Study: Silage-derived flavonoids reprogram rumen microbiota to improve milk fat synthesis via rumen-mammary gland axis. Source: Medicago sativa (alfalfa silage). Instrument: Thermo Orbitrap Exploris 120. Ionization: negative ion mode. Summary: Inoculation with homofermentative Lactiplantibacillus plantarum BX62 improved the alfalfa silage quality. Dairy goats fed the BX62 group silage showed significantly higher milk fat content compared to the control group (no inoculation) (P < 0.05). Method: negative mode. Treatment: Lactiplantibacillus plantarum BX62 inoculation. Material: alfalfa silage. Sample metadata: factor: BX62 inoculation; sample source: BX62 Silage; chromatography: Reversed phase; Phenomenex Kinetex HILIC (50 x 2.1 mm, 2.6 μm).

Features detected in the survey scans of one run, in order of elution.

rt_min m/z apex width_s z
5.01 679.4324 3.1e6 2 1
5.01 480.2868 2.3e6 2 1
5.01 544.2350 1.7e6 2 1
5.01 525.3337 1.7e6 2 -
5.01 467.3358 1.3e6 3 1
5.01 337.3099 1.3e6 2 -
5.01 609.4705 1.2e6 3 -
5.01 329.1871 4.1e6 3 1
5.01 489.3564 3.4e6 3 1
5.01 356.2062 1.7e6 4 -
5.01 474.9237 1.2e6 4 -
5.01 508.8843 1.1e6 8 -
5.01 565.2672 9.9e5 11 -
5.02 375.1829 4.7e6 6 1
5.02 631.4917 3.8e6 2 1
5.02 563.2509 1.8e6 9 1
5.02 391.1778 1.7e6 6 -
5.02 312.2535 1.5e6 3 -
5.02 381.3355 1.4e6 7 -
5.02 725.8559 1.0e6 4 -
5.02 471.2941 6.5e6 4 -
5.02 398.3255 3.7e6 3 1
5.02 627.2352 3.0e6 7 -
5.02 356.2788 2.2e6 4 1
5.02 1025.4905 1.2e6 6 1
5.03 1183.5241 5.3e6 3 1
5.03 441.2827 9.7e5 3 -
5.04 869.4814 6.3e6 4 1
5.04 377.1404 6.1e6 3 1
5.04 440.2787 1.5e6 3 -
5.04 472.2975 1.8e6 4 -
5.04 309.1724 1.4e6 10 -
5.04 628.2381 1.4e6 6 -
5.04 428.2998 1.4e6 4 -
5.04 386.2529 1.0e6 11 -
5.04 355.3200 9.8e5 6 -
5.05 277.1840 2.1e6 4 -
5.05 1008.6283 1.1e6 2 1
5.06 589.5178 7.6e6 4 1
5.06 369.2628 6.9e6 4 1
5.06 412.2684 5.3e6 6 1
5.06 439.3199 4.4e6 6 1
5.06 479.1933 1.8e6 8 -
5.06 565.4446 1.7e6 5 1
5.06 782.3756 1.5e6 4 -
5.06 629.2331 1.3e6 7 -
5.06 569.2978 1.3e6 12 1
5.06 521.4192 1.2e6 2 -
5.06 461.2118 1.1e6 5 1
5.06 453.3564 2.1e6 3 1
5.06 576.4971 1.8e6 2 -
5.06 448.3180 1.6e6 3 1
5.06 307.2031 1.5e6 3 -
5.06 890.3871 9.7e5 4 1
5.07 438.1501 2.7e6 9 -
5.07 334.2500 2.5e6 3 1
5.07 327.2886 1.5e6 5 -
5.07 475.3371 1.3e6 3 -
5.07 363.2292 1.2e6 2 -
5.07 405.0044 1.1e6 5 -
5.07 501.3197 1.1e6 6 -
5.08 793.3998 3.8e6 7 1
5.08 451.3772 3.2e6 8 1
5.08 813.3558 2.8e6 2 1
5.08 279.1713 1.3e6 5 -
5.08 543.4390 1.3e6 2 -
5.08 505.3516 9.7e5 6 -
5.08 400.3049 1.7e6 5 1
5.09 313.0770 7.6e6 3 1
5.09 240.0575 2.3e6 3 -
5.09 625.1646 2.3e6 3 1
5.09 379.2834 2.2e6 5 1
5.09 224.0262 2.1e6 2 -
5.09 241.0553 1.9e6 3 -
5.09 654.2541 1.9e6 7 1
5.09 297.0456 1.6e6 3 -
5.09 225.0242 1.5e6 2 -
5.09 589.4450 1.2e6 6 -
5.09 522.9000 1.0e6 7 -
5.09 91.0215 9.6e5 2 -
5.10 341.2679 3.8e6 3 1
5.10 491.3722 2.4e6 3 1
5.10 563.9342 1.1e6 8 -
5.10 643.4326 1.0e6 8 1
5.10 527.3491 1.3e6 6 1
5.10 505.4243 9.5e5 2 -
5.11 360.2657 3.0e6 3 1
5.11 340.2838 1.6e6 4 -
5.11 376.2607 1.5e6 3 -
5.12 348.2526 2.3e6 5 1
5.12 455.4087 1.5e6 2 -
5.12 193.0708 1.5e6 7 -
5.12 561.9377 1.1e6 7 -
5.12 83.3767 1.3e6 1 -
5.14 867.1828 5.0e6 4 1
5.14 83.3772 2.9e6 2 -
5.14 874.3912 2.3e6 2 1
5.14 1026.5840 1.4e6 3 -
5.14 603.4377 1.3e6 2 -
5.14 83.4887 1.2e6 2 -
